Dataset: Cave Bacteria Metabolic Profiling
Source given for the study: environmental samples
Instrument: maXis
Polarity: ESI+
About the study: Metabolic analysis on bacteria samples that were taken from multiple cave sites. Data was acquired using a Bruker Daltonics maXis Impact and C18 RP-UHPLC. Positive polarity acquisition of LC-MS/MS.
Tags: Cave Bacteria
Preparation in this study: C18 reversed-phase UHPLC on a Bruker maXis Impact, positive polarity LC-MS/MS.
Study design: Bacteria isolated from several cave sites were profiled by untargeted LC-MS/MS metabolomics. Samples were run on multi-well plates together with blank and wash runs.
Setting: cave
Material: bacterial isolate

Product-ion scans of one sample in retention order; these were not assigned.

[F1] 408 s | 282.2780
107.087:33;140.048:33;150.907:17;167.059:100;168.064:17;
173.134:17;185.072:59;186.074:18;194.068:54;198.228:16

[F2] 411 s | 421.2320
117.050:18;146.982:48;182.060:22;221.054:51;241.085:26;
313.203:23;321.141:77;365.143:19;419.177:21;421.233:100

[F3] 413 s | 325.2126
88.077:15;95.100:14;107.085:12;119.046:17;144.104:13;
153.098:12;216.164:12;307.218:12;323.192:13;325.212:100

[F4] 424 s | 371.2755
137.135:7;197.066:6;226.062:6;251.955:7;261.156:8;
268.270:6;283.278:7;327.229:8;328.231:17;371.274:100

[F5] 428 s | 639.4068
89.061:2;120.080:2;121.062:3;133.087:2;199.095:2;
301.141:5;361.232:2;368.436:2;626.410:2;639.406:100

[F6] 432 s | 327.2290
58.903:9;95.054:10;182.084:8;182.122:10;186.076:10;
211.016:11;244.132:9;287.166:9;325.208:10;327.227:100

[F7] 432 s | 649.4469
87.044:5;133.087:6;177.118:6;244.128:5;301.135:6;
327.240:7;331.024:5;405.161:6;622.017:5;649.449:100

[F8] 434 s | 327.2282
94.068:15;107.089:10;109.069:9;208.110:10;212.886:9;
225.127:10;251.132:9;321.755:10;325.217:23;327.227:100

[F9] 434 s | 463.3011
98.038:4;105.068:4;129.107:5;156.076:7;199.097:7;
293.040:5;327.217:7;337.162:5;345.233:7;463.302:100

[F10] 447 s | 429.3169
118.089:6;135.027:5;142.107:5;144.076:5;167.068:5;
170.054:5;187.115:5;257.070:5;272.214:5;429.316:100

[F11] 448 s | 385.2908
112.089:5;147.083:5;241.107:5;254.105:7;254.999:4;
297.325:6;297.709:4;324.321:14;327.228:9;385.290:100

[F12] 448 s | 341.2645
86.097:17;93.076:13;129.016:12;137.079:12;151.107:12;
163.147:12;185.052:11;301.147:11;339.233:12;341.267:100

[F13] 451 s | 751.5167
89.061:4;133.087:5;135.083:4;197.138:4;215.139:4;
321.243:6;341.150:5;449.296:4;730.037:4;751.514:100

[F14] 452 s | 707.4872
133.084:4;179.119:3;201.824:3;293.152:3;327.229:4;
339.105:3;409.189:3;409.281:3;516.425:3;707.490:100

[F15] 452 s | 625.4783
327.229:13;331.950:4;393.969:5;475.991:5;477.989:9;
540.005:14;541.006:6;558.012:5;622.029:100;623.030:46

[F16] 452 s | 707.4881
107.087:2;124.082:3;133.087:4;212.135:3;218.943:3;
319.232:2;321.235:3;343.224:4;366.085:2;707.489:100

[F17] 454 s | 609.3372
133.092:2;229.154:2;299.086:2;301.140:3;307.122:2;
327.227:19;328.233:3;338.110:2;586.650:2;609.337:100

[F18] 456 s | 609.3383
265.166:4;301.147:5;304.868:4;327.231:16;328.229:4;
339.244:6;343.219:5;373.190:4;607.332:6;609.337:100

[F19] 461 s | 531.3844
108.085:3;155.088:2;211.029:3;231.096:3;247.207:3;
321.238:3;349.181:3;391.220:3;412.092:2;531.384:100

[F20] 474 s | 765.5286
98.979:9;288.005:9;326.034:11;361.192:9;396.138:9;
401.166:9;437.191:10;453.266:15;470.999:11;765.534:100

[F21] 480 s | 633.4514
82.943:6;102.064:5;112.002:6;133.066:6;305.244:9;
327.230:15;351.248:13;352.254:9;355.223:6;633.450:100

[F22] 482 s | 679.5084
305.245:14;306.247:3;349.271:4;350.268:2;351.249:100;
351.297:3;352.253:21;353.256:3;677.414:3;677.474:6

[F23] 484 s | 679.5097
305.243:10;306.250:2;349.269:7;350.236:2;350.279:2;
351.249:100;351.327:2;352.254:21;353.262:5;677.481:7

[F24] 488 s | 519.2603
251.045:7;252.050:7;283.263:7;307.106:18;308.112:9;
351.255:10;363.170:43;364.175:8;365.182:8;519.258:100

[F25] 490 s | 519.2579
251.049:16;252.057:12;283.265:11;307.108:24;308.112:12;
327.221:7;363.168:25;364.173:22;419.240:13;519.261:100

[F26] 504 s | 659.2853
120.087:6;144.082:8;209.097:7;308.957:7;327.229:7;
328.237:6;353.280:7;601.738:6;639.311:8;659.285:100

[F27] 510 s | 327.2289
93.070:11;108.090:9;133.067:9;149.127:15;175.122:9;
180.174:9;196.085:10;282.272:11;325.205:12;327.228:100

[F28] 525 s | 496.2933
82.034:10;133.983:11;224.121:13;243.145:11;258.954:10;
325.141:9;356.125:9;406.331:9;443.393:9;496.292:100

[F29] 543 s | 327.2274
95.087:27;97.106:11;119.085:12;130.077:12;149.064:17;
155.082:11;282.199:12;312.924:12;325.217:13;327.228:100

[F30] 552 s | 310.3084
89.090:13;91.056:13;116.108:11;116.876:13;117.069:18;
125.058:11;128.111:13;130.123:13;267.190:11;310.308:100
